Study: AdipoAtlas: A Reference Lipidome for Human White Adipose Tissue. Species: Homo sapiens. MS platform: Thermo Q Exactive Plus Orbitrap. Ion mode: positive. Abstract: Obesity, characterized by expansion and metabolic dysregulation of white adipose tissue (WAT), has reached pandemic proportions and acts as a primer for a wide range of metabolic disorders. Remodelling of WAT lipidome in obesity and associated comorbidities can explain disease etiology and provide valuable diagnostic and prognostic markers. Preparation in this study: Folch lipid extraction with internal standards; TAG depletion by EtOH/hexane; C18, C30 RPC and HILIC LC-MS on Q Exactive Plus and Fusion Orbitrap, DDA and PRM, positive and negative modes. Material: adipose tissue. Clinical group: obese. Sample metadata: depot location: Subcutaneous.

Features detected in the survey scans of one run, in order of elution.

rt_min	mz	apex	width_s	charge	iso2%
11.10	236.071	6.0e5	8	-	-
11.12	177.055	1.4e6	3	-	-
11.12	614.423	6.2e5	14	3	-
11.14	114.092	1.2e6	28	-	-
11.15	223.096	7.5e5	6	-	-
11.16	102.092	2.6e6	7	-	-
11.16	505.390	9.7e5	8	2	-
11.17	559.400	5.0e5	7	2	-
11.18	159.011	1.1e6	2	-	-
11.20	463.378	1.6e6	10	1	-
11.20	177.055	1.4e6	7	-	-
11.20	364.357	8.9e5	9	1	-
11.20	599.748	7.3e5	13	3	-
11.20	312.326	5.8e5	11	-	-
11.20	480.402	5.4e5	9	1	-
11.22	214.095	1.2e6	7	-	-
11.23	141.000	3.8e6	9	-	-
11.23	118.065	2.1e6	6	-	-
11.23	217.089	9.2e5	62	-	-
11.23	483.377	8.5e5	9	2	-
11.23	585.407	4.8e5	16	-	-
11.24	159.030	7.5e5	9	-	-
11.25	146.980	4.9e6	48	-	-
11.26	324.326	7.4e5	22	1	-
11.27	223.096	7.4e5	6	-	-
11.27	476.329	5.1e5	12	1	-
11.28	118.065	2.2e6	7	-	-
11.28	164.013	8.4e5	14	-	-
11.30	459.302	5.0e5	12	-	-
11.31	214.095	9.2e5	8	-	-
11.34	585.072	5.2e5	15	-	-
11.36	216.923	7.4e5	20	-	-
11.36	461.363	7.8e5	10	-	-
11.37	177.055	1.4e6	7	-	-
11.37	164.921	8.5e5	140	-	-
11.38	141.000	3.8e6	4	-	-
11.38	118.065	2.1e6	3	-	-
11.38	214.095	1.0e6	13	1	-
11.39	223.096	7.3e5	6	-	-
11.41	164.013	8.7e5	7	-	-
11.42	439.350	5.1e5	9	-	-
11.44	214.084	1.2e6	20	-	-
11.47	824.565	6.2e5	15	2	-
11.48	177.055	1.5e6	14	-	-
11.48	159.011	1.2e6	27	-	-
11.48	223.096	7.5e5	3	-	-
11.49	102.092	3.2e6	21	1	-
11.50	568.457	4.8e5	10	1	-
11.52	141.000	3.9e6	10	-	-
11.52	164.921	8.4e5	62	-	-
11.52	219.174	5.0e5	10	1	-
11.53	803.053	6.2e5	15	2	-
11.55	214.095	1.0e6	6	-	-
11.55	223.096	7.3e5	5	-	-
11.55	395.313	7.4e5	10	-	-
11.57	214.084	1.3e6	16	-	-
11.58	780.539	6.2e5	18	-	-
11.59	802.552	6.4e5	16	-	-
11.62	223.096	7.6e5	7	-	-
11.62	288.922	1.8e6	105	-	-
11.63	164.013	8.7e5	15	-	-
11.64	549.409	8.0e5	9	1	-
11.64	216.923	7.4e5	5	-	-
11.65	141.000	3.8e6	5	-	-
11.65	214.084	1.1e6	10	-	-
11.66	781.040	5.9e5	16	2	-
11.66	278.893	4.8e5	105	-	-
11.67	441.297	1.3e6	18	-	-
11.67	420.319	6.3e5	54	-	-
11.68	177.055	1.5e6	3	-	-
11.70	356.909	6.3e5	104	-	-
11.70	424.897	5.0e5	90	-	-
11.71	118.065	2.1e6	3	-	-
11.71	164.013	9.1e5	7	-	-
11.74	502.344	6.1e5	10	1	-
11.74	759.027	4.8e5	18	2	-
11.75	103.956	1.6e6	8	-	-
11.75	214.095	1.3e6	30	-	-
11.75	391.288	6.0e5	8	1	-
11.76	141.000	3.9e6	4	-	-
11.76	214.084	1.1e6	9	-	-
11.78	298.310	8.3e5	11	-	-
11.78	160.023	5.7e5	19	-	-
11.79	758.526	6.3e5	15	-	-
11.81	223.133	5.6e5	8	-	-
11.81	283.206	4.4e6	10	2	-
11.81	736.512	6.1e5	13	2	-
11.82	467.369	1.1e6	13	-	-
11.82	518.379	5.9e5	11	1	-
11.84	158.154	7.8e5	54	-	-
11.84	410.318	7.3e5	12	1	-
11.85	312.326	3.2e6	11	1	-
11.85	937.580	4.9e5	7	1	-
11.86	877.794	5.1e6	7	1	19
11.86	466.366	4.5e6	12	-	-
11.86	102.092	3.4e6	29	-	-
11.86	410.399	8.1e5	8	1	-
11.87	177.055	1.5e6	16	-	-
11.87	223.096	8.5e5	15	-	-
11.87	159.011	1.3e6	17	-	-
11.87	215.089	1.3e6	122	-	-
11.89	214.084	1.1e6	7	-	-
11.90	118.065	2.2e6	10	-	-
11.91	103.956	1.7e6	11	-	-
11.91	159.030	8.4e5	14	1	-
11.91	160.023	5.1e5	7	-	-
11.92	146.980	4.7e6	9	-	-
11.93	214.084	1.2e6	12	-	-
11.94	146.980	4.9e6	8	-	-
11.94	164.013	7.9e5	9	-	-
11.97	159.011	1.2e6	4	-	-
11.98	141.000	4.0e6	6	-	-
11.99	121.966	7.8e5	23	-	-
12.00	223.096	8.4e5	6	-	-
12.00	177.055	1.6e6	7	-	-
12.00	159.030	8.0e5	10	-	-
12.02	461.329	5.8e5	10	1	-
12.02	145.985	5.6e5	30	-	-
12.03	934.640	4.9e6	8	1	-
12.03	955.569	3.6e6	8	-	-
12.03	939.595	3.5e6	8	1	23
12.03	957.576	7.5e5	8	1	11
12.03	718.549	4.7e5	13	-	-
12.04	427.357	6.1e5	14	-	-
12.05	118.065	2.2e6	5	-	-
12.05	223.096	8.1e5	3	-	-
12.06	956.572	2.2e6	8	-	-
12.06	936.646	9.1e5	8	1	-
12.09	102.092	2.7e6	11	-	-
12.11	177.055	1.4e6	2	-	-
12.13	118.065	2.2e6	3	-	-
12.13	121.966	7.9e5	42	-	-
12.15	177.055	1.7e6	8	-	-
12.15	105.954	7.2e5	25	-	-
12.15	339.339	4.8e5	2	-	-
12.16	149.023	1.9e6	167	-	-
12.20	118.065	2.4e6	8	-	-
12.20	215.089	1.4e6	124	-	-
12.21	141.000	4.2e6	4	-	-
12.21	212.074	2.1e6	119	-	-
12.21	214.084	1.5e6	20	-	-
12.21	215.096	5.0e5	5	-	-
12.23	339.334	1.0e6	5	-	-
12.24	419.315	2.1e6	52	-	-
12.24	494.418	6.3e5	9	-	-
12.24	109.102	5.2e5	13	-	-
12.24	338.319	5.0e5	9	1	-
12.25	171.149	7.2e5	260	-	-
12.25	186.044	7.2e5	503	-	-
12.25	422.294	6.5e5	9	1	-
12.25	338.138	5.9e5	10	1	-
12.25	226.216	5.2e5	7	-	-
12.25	433.331	6.2e5	21	-	-
12.26	321.315	4.7e6	10	1	3
12.26	114.092	1.4e6	43	-	-
12.26	337.512	7.7e5	9	-	-
12.26	472.436	5.9e5	9	-	-
12.27	141.000	4.1e6	3	-	-
12.27	338.546	5.9e5	10	1	-
12.28	376.297	2.9e6	18	1	13
12.28	447.383	7.9e5	10	1	-
12.28	551.424	6.6e5	8	-	-
12.29	338.333	3.3e6	10	1	-
12.29	355.368	1.3e6	10	-	-
12.29	339.172	5.9e5	10	-	-
12.30	118.065	2.3e6	4	-	-
12.30	338.328	2.0e6	10	-	-
12.30	318.228	1.2e6	9	1	15
12.30	214.085	1.1e6	3	-	-
12.30	303.304	6.3e5	6	-	-
12.31	159.011	1.3e6	15	-	-
12.31	214.095	1.3e6	26	-	-
12.32	177.055	1.6e6	16	-	-
12.32	480.405	4.9e5	9	-	-
12.32	384.403	1.8e6	15	-	-
12.35	160.023	5.8e5	27	-	-
12.38	423.347	5.3e6	10	1	4
12.38	102.092	2.6e6	2	-	-
12.38	118.065	2.2e6	3	-	-
12.38	199.189	1.7e6	23	-	-
12.38	214.084	1.3e6	8	-	-
12.38	105.954	7.6e5	20	-	-
12.42	312.326	3.9e6	10	1	-
12.42	158.154	7.1e5	37	-	-
12.43	214.084	1.1e6	8	-	-
12.43	164.013	9.2e5	28	-	-
12.44	470.420	8.8e5	11	-	-
12.45	146.980	5.4e6	25	-	-
12.45	118.065	2.1e6	6	-	-
12.46	492.402	9.9e5	10	1	-
12.47	565.404	1.1e6	20	1	13
12.50	118.065	2.1e6	5	-	-
12.50	214.084	1.1e6	12	-	-
12.53	485.360	1.8e6	12	1	7
12.54	445.367	1.9e6	11	1	7
12.54	164.013	9.1e5	7	-	-
12.55	442.425	1.1e6	11	1	5
12.55	424.334	6.1e5	12	-	-
12.56	141.000	3.7e6	2	-	-
12.56	464.407	8.1e5	10	1	-
12.57	223.096	8.7e5	31	-	-
12.59	141.000	4.3e6	4	-	-
12.59	236.071	6.7e5	19	-	-
12.60	102.092	3.5e6	27	-	-
12.60	177.055	1.6e6	9	-	-
12.61	164.921	8.0e5	15	-	-
12.62	214.084	1.3e6	9	-	-
12.62	216.923	7.9e5	23	-	-
12.63	226.951	2.7e6	34	-	-
12.63	214.095	1.1e6	12	-	-
12.65	997.580	8.6e5	9	1	-
12.66	976.650	1.8e6	8	1	22
12.66	164.013	9.3e5	31	-	-
12.66	981.606	7.4e5	8	-	-
12.68	118.065	2.3e6	11	-	-
12.69	480.405	5.3e5	9	1	-
12.70	214.084	1.3e6	21	-	-
12.71	177.055	1.6e6	6	-	-
12.71	463.378	9.4e5	13	1	-
12.73	105.954	6.9e5	12	-	-
12.75	159.030	8.2e5	10	-	-
12.77	214.085	9.7e5	7	-	-
12.77	146.980	4.8e6	17	-	-
12.77	118.065	2.0e6	5	-	-
12.80	184.073	8.0e5	3	-	-
12.82	214.095	1.1e6	15	-	-
12.83	141.000	4.1e6	12	-	-
12.83	121.966	7.0e5	9	-	-
12.84	114.092	1.4e6	42	-	-
12.85	184.073	1.3e6	3	-	-
12.88	102.092	3.5e6	3	-	-
12.88	177.055	1.6e6	8	-	-
12.88	184.073	1.4e6	6	1	-
12.88	830.550	1.3e6	9	1	-
12.88	737.481	1.2e6	12	1	10
12.88	844.518	9.3e5	9	1	-
12.88	685.468	7.1e5	9	1	-
12.90	223.096	8.7e5	11	-	-
12.91	671.500	5.1e5	11	1	-
12.93	214.095	1.2e6	11	-	-
12.96	817.069	4.7e5	10	-	-
12.97	121.966	7.7e5	24	-	-
12.98	366.373	1.3e6	10	1	4
12.98	419.352	1.2e6	11	1	6
12.98	184.073	9.4e5	6	-	-
12.99	100.076	5.6e6	6	-	-
13.00	223.096	8.3e5	7	-	-
13.01	141.000	3.9e6	2	-	-
13.01	118.065	2.1e6	6	-	-
13.05	673.528	6.7e5	16	1	13
13.06	214.084	1.4e6	9	-	-
13.08	118.065	2.1e6	15	-	-
13.08	177.055	1.6e6	11	-	-
13.08	223.096	8.7e5	11	-	-
13.13	146.980	4.7e6	6	-	-
13.13	164.013	8.9e5	6	1	-
13.15	103.956	1.6e6	13	-	-
13.15	405.303	7.2e5	10	1	-
13.15	102.092	3.0e6	12	-	-
13.21	177.055	1.6e6	2	-	-
13.21	352.357	4.9e5	10	-	-
13.22	146.980	4.8e6	6	-	-
13.24	177.055	1.6e6	3	-	-
13.25	141.000	4.2e6	3	-	-
13.26	214.084	1.5e6	20	-	-
13.27	146.980	5.0e6	7	-	-
13.27	158.154	7.3e5	62	-	-
13.28	103.956	1.4e6	4	-	-
13.29	223.096	8.5e5	8	-	-
13.33	102.092	3.9e6	3	-	-
13.33	626.499	2.3e6	10	1	10
13.33	682.465	2.1e6	11	1	6
13.34	492.441	1.5e6	11	1	7
13.34	165.091	6.7e5	5	1	-
13.37	118.065	2.1e6	7	-	-
13.39	146.980	4.6e6	7	-	-
13.40	114.092	1.4e6	25	-	-
13.41	103.956	1.6e6	10	-	-
13.41	485.339	1.1e6	15	1	10
13.41	121.966	7.3e5	11	-	-
13.42	214.095	1.2e6	26	1	-
13.44	141.000	4.1e6	3	-	-
13.44	118.065	2.2e6	9	-	-
13.47	223.096	8.5e5	8	-	-
13.47	431.352	5.3e5	11	-	-
13.49	177.055	1.7e6	21	-	-
13.50	146.980	4.6e6	6	-	-
13.50	141.000	4.1e6	5	-	-
13.50	214.084	1.4e6	12	-	-
13.50	121.966	7.2e5	3	-	-
13.52	223.096	8.4e5	4	-	-
13.53	160.023	5.5e5	7	-	-
13.54	103.956	1.5e6	5	-	-
13.54	214.095	1.2e6	20	-	-
13.54	215.087	7.1e5	94	-	-
13.54	670.467	6.6e5	10	-	-
13.54	101.079	5.6e5	18	-	-
13.55	216.923	8.6e5	37	-	-
13.55	158.964	7.1e5	49	-	-
13.57	223.096	7.9e5	4	-	-
13.59	489.441	1.6e6	10	1	-
13.59	447.383	1.6e6	21	1	-
13.59	511.424	6.8e5	11	-	-
13.63	696.483	5.1e5	9	1	-
13.65	214.085	1.4e6	14	-	-
13.65	121.966	7.6e5	8	-	-
13.67	164.013	1.0e6	32	-	-
13.68	419.319	1.8e6	9	1	-
13.68	223.096	8.7e5	6	-	-
13.68	441.301	7.1e5	9	1	-
13.72	146.980	4.9e6	30	-	-
13.72	220.934	1.1e6	94	-	-
13.74	141.000	3.9e6	5	-	-
13.74	159.011	1.5e6	78	-	-
13.76	118.065	2.3e6	6	-	-
13.76	214.084	1.3e6	9	-	-
13.76	252.045	5.3e5	51	-	-
13.78	102.092	3.0e6	22	-	-
13.79	125.986	1.0e6	46	-	-
13.79	121.966	7.2e5	9	-	-
13.80	103.956	1.5e6	20	-	-
13.81	214.095	1.3e6	7	-	-
13.81	105.954	7.1e5	28	-	-
13.82	223.096	8.8e5	7	-	-
13.83	214.084	1.3e6	16	-	-
13.83	362.926	5.4e5	85	-	-
13.83	599.428	5.2e5	11	1	-
13.85	118.065	2.1e6	3	-	-
13.85	177.055	1.8e6	19	-	-
13.85	479.371	6.4e5	10	1	-
13.86	141.000	4.4e6	3	-	-
13.88	223.096	8.9e5	7	-	-
13.91	164.013	1.0e6	24	1	-
13.98	141.000	4.4e6	6	-	-
13.98	102.092	3.8e6	33	-	-
13.98	103.956	1.7e6	17	-	-
13.98	236.071	8.7e5	53	-	-
13.98	401.341	5.2e5	5	-	-
13.98	105.954	7.5e5	49	-	-
13.99	159.011	1.4e6	2	-	-
13.99	145.985	5.4e5	230	-	-
14.00	214.095	1.3e6	11	-	-
14.01	288.922	1.8e6	112	-	-
14.04	424.897	5.7e5	101	-	-
14.05	223.096	8.6e5	4	-	-
14.05	505.386	6.6e5	12	1	15
14.07	141.000	4.5e6	12	-	-
14.07	159.011	1.5e6	9	-	-
14.07	160.023	5.8e5	32	-	-
14.08	215.089	1.2e6	5	-	-
14.08	220.935	1.1e6	54	-	-
14.09	356.909	6.8e5	103	-	-
14.10	395.331	1.1e6	10	1	-
14.11	146.980	4.8e6	6	-	-
14.11	214.084	1.3e6	13	-	-
14.12	164.921	9.0e5	68	-	-
14.15	419.352	1.6e6	9	1	-
14.16	388.355	1.1e6	10	1	-
14.16	445.368	9.0e5	21	1	-
14.16	160.023	6.1e5	18	-	-
14.17	159.011	1.5e6	15	-	-
14.17	215.089	1.2e6	15	-	-
14.17	223.096	9.9e5	7	-	-
14.17	503.350	6.5e5	11	1	9
14.17	510.452	5.6e5	10	1	-
14.18	118.065	2.1e6	26	-	-
14.19	487.376	2.6e6	10	1	-
14.20	214.084	1.3e6	12	-	-
14.20	401.341	9.6e5	7	-	-
14.22	226.951	3.0e6	97	-	-
14.23	214.097	5.4e5	18	-	-
14.24	149.023	1.9e6	41	-	-
14.24	223.096	8.9e5	4	-	-
14.25	103.956	1.3e6	3	-	-
14.27	158.964	7.8e5	65	-	-
14.31	146.980	4.7e6	12	-	-
14.31	177.055	1.9e6	16	-	-
14.33	447.383	1.2e6	11	1	-
14.34	118.065	2.2e6	2	-	-
14.37	214.084	1.6e6	13	-	-
14.39	118.065	2.2e6	4	-	-
14.40	521.416	1.1e6	14	1	9
14.40	158.154	7.4e5	26	-	-
14.41	146.980	4.7e6	4	-	-
14.41	985.888	3.8e6	9	1	23
14.41	103.956	1.5e6	5	-	-
14.42	215.089	1.4e6	26	-	-
14.43	141.000	4.9e6	14	-	-
14.43	177.055	1.9e6	7	-	-
14.43	572.426	5.0e5	11	1	-
14.43	118.065	2.3e6	4	-	-
14.44	520.413	3.4e6	15	-	-
14.46	223.096	9.8e5	10	-	-
14.48	212.074	2.0e6	81	-	-
14.48	103.956	1.4e6	4	-	-
14.49	146.980	4.6e6	21	-	-
14.49	121.966	7.3e5	19	-	-
14.49	114.092	1.4e6	55	-	-
14.49	164.921	7.0e5	20	-	-
14.50	166.011	5.0e5	240	-	-
